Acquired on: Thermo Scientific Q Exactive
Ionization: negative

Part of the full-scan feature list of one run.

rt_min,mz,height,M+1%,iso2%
7.24,439.483,4.5e5,-,-
7.24,660.663,3.3e5,-,-
7.24,468.980,2.6e5,-,-
7.24,594.499,2.4e5,-,-
7.24,540.497,1.9e5,-,-
7.24,499.324,1.8e5,-,-
7.24,836.341,1.6e5,-,-
7.24,926.343,1.6e5,-,-
7.24,385.482,7.3e5,-,-
7.24,551.328,5.3e5,-,-
7.24,659.997,4.6e5,-,-
7.24,642.329,4.4e5,-,-
7.24,782.340,4.3e5,-,-
7.24,390.987,2.7e5,-,-
7.24,176.952,2.6e5,-,-
7.24,624.661,2.3e5,-,-
7.24,465.651,2.3e5,-,-
7.24,589.991,2.1e5,-,-
7.24,728.671,1.5e5,-,-
7.24,757.503,1.3e5,-,-
7.25,500.322,1.0e6,-,-
7.25,981.343,4.1e5,-,-
7.25,568.996,3.9e5,-,-
7.25,606.328,3.1e5,-,-
7.25,216.981,2.9e5,-,-
7.25,731.334,2.6e5,-,-
7.25,278.477,2.5e5,-,-
7.25,931.259,1.8e5,-,-
7.25,603.665,1.8e5,-,-
7.25,927.674,1.5e5,-,-
7.25,787.665,1.4e5,-,-
7.25,427.986,1.3e5,-,-
7.25,891.007,1.2e5,-,-
7.25,252.973,9.3e5,-,-
7.25,300.984,6.1e5,-,-
7.25,428.985,5.8e5,-,-
7.25,802.004,5.8e5,-,-
7.25,409.320,4.9e5,-,-
7.25,518.988,4.2e5,-,-
7.25,333.477,3.5e5,-,-
